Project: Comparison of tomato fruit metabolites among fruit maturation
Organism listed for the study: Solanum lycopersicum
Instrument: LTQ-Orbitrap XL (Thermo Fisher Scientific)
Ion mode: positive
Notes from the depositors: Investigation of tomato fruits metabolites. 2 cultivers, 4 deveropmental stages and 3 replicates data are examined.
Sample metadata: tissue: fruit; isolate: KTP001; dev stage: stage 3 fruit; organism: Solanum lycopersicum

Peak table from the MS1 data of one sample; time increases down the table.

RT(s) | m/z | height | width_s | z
554 | 598.234 | 1.3e5 | 15 | 1
554 | 153.127 | 1.1e5 | 26 | -
554 | 577.844 | 4.0e4 | 15 | -
556 | 438.233 | 1.2e5 | 13 | 1
556 | 291.180 | 3.4e4 | 13 | -
558 | 158.003 | 2.6e5 | 104 | -
558 | 276.180 | 1.1e5 | 17 | 1
558 | 307.176 | 4.9e4 | 13 | -
558 | 327.051 | 4.7e4 | 15 | -
558 | 577.909 | 3.9e4 | 17 | -
558 | 273.170 | 3.8e4 | 42 | -
558 | 448.194 | 3.6e4 | 9 | -
559 | 475.192 | 5.3e4 | 17 | -
559 | 577.793 | 3.8e4 | 13 | -
559 | 416.373 | 3.5e4 | 55 | -
559 | 577.879 | 3.4e4 | 11 | -
561 | 327.060 | 5.6e4 | 19 | -
561 | 577.804 | 3.4e4 | 13 | -
563 | 325.092 | 2.7e5 | 18 | 1
563 | 163.039 | 2.3e5 | 16 | 1
565 | 343.102 | 2.5e5 | 14 | 1
565 | 360.129 | 5.2e4 | 12 | -
567 | 531.171 | 6.7e4 | 14 | -
567 | 199.304 | 6.5e4 | 36 | -
567 | 316.212 | 3.5e4 | 25 | -
567 | 230.139 | 3.5e4 | 42 | -
568 | 413.141 | 1.6e5 | 16 | 1
568 | 281.099 | 6.6e4 | 16 | -
568 | 274.165 | 4.5e4 | 42 | -
568 | 430.228 | 4.0e4 | 14 | -
568 | 578.098 | 3.5e4 | 18 | -
570 | 517.155 | 9.7e4 | 16 | 1
570 | 190.057 | 3.4e4 | 35 | -
574 | 327.079 | 5.4e4 | 19 | -
574 | 248.128 | 4.8e4 | 16 | -
575 | 398.202 | 8.3e4 | 14 | 1
575 | 532.250 | 7.8e4 | 12 | -
575 | 295.102 | 3.6e4 | 10 | -
575 | 392.191 | 3.5e4 | 28 | -
577 | 327.071 | 4.8e4 | 27 | -
579 | 376.160 | 2.9e5 | 14 | 1
579 | 197.081 | 6.1e4 | 18 | -
579 | 327.066 | 5.2e4 | 11 | -
579 | 578.091 | 4.9e4 | 18 | -
579 | 201.008 | 3.9e4 | 204 | -
582 | 327.107 | 1.8e5 | 15 | 1
582 | 258.170 | 1.5e5 | 15 | 1
582 | 822.303 | 6.4e4 | 14 | -
582 | 379.136 | 5.6e4 | 9 | -
582 | 349.089 | 3.4e4 | 13 | -
584 | 276.180 | 1.5e5 | 15 | 1
584 | 344.134 | 7.4e4 | 16 | -
586 | 147.044 | 7.7e4 | 15 | -
586 | 578.114 | 3.7e4 | 13 | -
588 | 244.118 | 8.2e4 | 27 | 1
588 | 327.062 | 6.6e4 | 9 | -
588 | 578.075 | 3.5e4 | 16 | 3
588 | 578.128 | 3.4e4 | 39 | -
592 | 195.065 | 1.7e5 | 16 | 1
592 | 177.055 | 9.5e4 | 15 | -
592 | 153.127 | 8.9e4 | 15 | -
592 | 374.145 | 6.1e4 | 15 | -
592 | 171.138 | 4.4e4 | 22 | -
592 | 578.318 | 4.2e4 | 27 | -
592 | 351.201 | 4.0e4 | 11 | -
593 | 199.301 | 7.1e4 | 32 | -
595 | 255.159 | 8.4e4 | 14 | 1
595 | 291.174 | 6.4e4 | 12 | -
595 | 578.192 | 4.0e4 | 14 | -
595 | 578.227 | 3.6e4 | 12 | -
597 | 237.148 | 5.5e4 | 19 | -
599 | 199.301 | 6.9e4 | 24 | -
599 | 578.372 | 4.3e4 | 8 | -
600 | 443.100 | 5.0e4 | 11 | -
602 | 191.107 | 1.3e5 | 16 | -
604 | 131.086 | 1.9e5 | 14 | 1
604 | 434.238 | 7.5e4 | 18 | 1
604 | 411.162 | 5.4e4 | 15 | -
604 | 794.381 | 3.9e4 | 10 | -
604 | 578.162 | 3.7e4 | 10 | -
604 | 214.067 | 3.6e4 | 20 | -
605 | 389.180 | 6.3e4 | 14 | -
605 | 760.302 | 3.5e4 | 14 | -
607 | 577.954 | 3.8e4 | 8 | -
607 | 190.064 | 3.7e4 | 57 | -
607 | 235.184 | 3.6e4 | 27 | -
608 | 181.050 | 8.5e4 | 21 | -
608 | 199.298 | 7.0e4 | 8 | -
608 | 578.027 | 3.5e4 | 18 | -
610 | 225.528 | 6.9e4 | 20 | -
610 | 578.330 | 4.8e4 | 20 | -
610 | 355.135 | 3.7e4 | 17 | -
610 | 199.294 | 3.5e4 | 12 | -
611 | 582.239 | 2.6e5 | 12 | 1
611 | 822.303 | 6.2e4 | 13 | 1
611 | 360.129 | 5.0e4 | 15 | -
611 | 245.186 | 4.8e4 | 9 | -
611 | 578.299 | 3.9e4 | 4 | -
611 | 401.163 | 3.6e4 | 17 | -
611 | 578.173 | 3.4e4 | 14 | -
613 | 199.303 | 6.2e4 | 6 | -
613 | 163.036 | 5.3e4 | 25 | -
613 | 355.080 | 4.7e4 | 20 | -
613 | 190.064 | 4.2e4 | 45 | -
613 | 190.050 | 4.2e4 | 43 | -
613 | 387.201 | 4.0e4 | 13 | -
613 | 444.165 | 3.8e4 | 19 | 1
613 | 190.076 | 3.7e4 | 25 | -
614 | 295.102 | 2.5e5 | 13 | 1
614 | 145.028 | 1.2e5 | 10 | -
614 | 549.254 | 8.2e4 | 11 | -
614 | 259.081 | 6.2e4 | 11 | -
614 | 355.083 | 5.0e4 | 19 | -
614 | 403.160 | 4.9e4 | 14 | -
615 | 226.547 | 6.8e4 | 24 | -
615 | 774.282 | 5.9e4 | 10 | -
615 | 578.280 | 4.8e4 | 23 | -
615 | 271.118 | 4.6e4 | 13 | -
615 | 578.355 | 4.1e4 | 10 | -
615 | 578.254 | 3.6e4 | 11 | -
615 | 190.039 | 3.5e4 | 39 | -
617 | 325.113 | 1.2e5 | 14 | -
617 | 457.155 | 1.0e5 | 14 | 1
617 | 551.123 | 4.5e4 | 11 | -
617 | 190.073 | 3.6e4 | 43 | -
617 | 190.042 | 3.6e4 | 43 | -
617 | 117.034 | 3.6e4 | 11 | -
617 | 559.109 | 3.5e4 | 10 | -
618 | 400.160 | 1.4e5 | 14 | -
618 | 374.076 | 9.3e4 | 13 | 2
618 | 190.054 | 4.9e4 | 39 | -
618 | 578.401 | 4.5e4 | 11 | -
618 | 190.046 | 4.3e4 | 39 | -
618 | 190.068 | 4.3e4 | 41 | -
618 | 190.060 | 4.1e4 | 39 | -
618 | 578.369 | 3.8e4 | 14 | -
618 | 578.300 | 3.8e4 | 8 | -
619 | 355.115 | 1.3e5 | 13 | -
619 | 355.086 | 7.0e4 | 17 | -
619 | 731.179 | 6.9e4 | 16 | -
619 | 355.120 | 5.8e4 | 19 | -
619 | 217.542 | 5.8e4 | 20 | -
619 | 238.055 | 5.3e4 | 19 | -
619 | 393.058 | 5.1e4 | 17 | -
619 | 355.073 | 5.0e4 | 19 | -
619 | 355.068 | 4.1e4 | 19 | -
619 | 190.077 | 3.6e4 | 46 | -
619 | 626.265 | 3.5e4 | 11 | -
621 | 355.091 | 1.1e5 | 17 | -
621 | 199.302 | 7.1e4 | 14 | -
621 | 425.066 | 6.6e4 | 22 | -
622 | 355.111 | 1.8e5 | 17 | -
622 | 377.084 | 1.4e5 | 24 | 1
622 | 327.061 | 6.4e4 | 12 | -
622 | 382.062 | 5.4e4 | 7 | -
622 | 578.104 | 5.1e4 | 20 | -
622 | 190.057 | 4.5e4 | 45 | -
624 | 241.107 | 1.5e5 | 11 | 1
624 | 327.068 | 5.8e4 | 25 | -
624 | 455.027 | 5.5e4 | 27 | -
624 | 335.134 | 5.1e4 | 22 | -
625 | 327.056 | 6.4e4 | 33 | -
625 | 223.096 | 5.4e4 | 13 | -
625 | 370.171 | 4.5e4 | 20 | -
627 | 282.097 | 8.2e4 | 15 | -
627 | 236.092 | 3.9e4 | 22 | -
629 | 353.144 | 4.0e4 | 15 | -
629 | 321.192 | 3.8e4 | 12 | -
631 | 199.306 | 5.5e4 | 9 | -
631 | 177.112 | 3.9e4 | 9 | -
632 | 199.303 | 6.3e4 | 12 | -
634 | 406.207 | 2.1e5 | 15 | 1
634 | 157.086 | 1.0e5 | 20 | -
634 | 434.238 | 4.5e4 | 13 | -
634 | 131.086 | 4.0e4 | 16 | -
636 | 175.097 | 1.9e5 | 13 | -
636 | 235.184 | 4.2e4 | 41 | -
636 | 235.185 | 4.2e4 | 79 | -
636 | 102.093 | 3.5e4 | 7 | -
638 | 125.986 | 8.5e4 | 45 | -
638 | 607.234 | 7.1e4 | 13 | 1
638 | 199.299 | 6.6e4 | 17 | -
640 | 318.228 | 4.1e4 | 21 | -
640 | 199.296 | 4.0e4 | 13 | -
640 | 295.165 | 3.9e4 | 11 | -
640 | 568.260 | 3.5e4 | 20 | -
642 | 343.175 | 3.5e4 | 13 | -
644 | 578.162 | 4.0e4 | 11 | -
644 | 577.974 | 3.4e4 | 11 | -
647 | 374.145 | 1.8e5 | 15 | 1
647 | 195.065 | 7.7e4 | 13 | -
647 | 199.302 | 7.4e4 | 11 | -
647 | 327.062 | 6.1e4 | 15 | -
647 | 549.254 | 3.5e4 | 9 | -
649 | 327.077 | 7.2e4 | 26 | -
649 | 387.201 | 4.5e4 | 11 | -
651 | 406.171 | 4.9e4 | 13 | -
651 | 227.091 | 3.9e4 | 17 | -
651 | 578.125 | 3.7e4 | 17 | -
655 | 199.304 | 6.9e4 | 24 | -
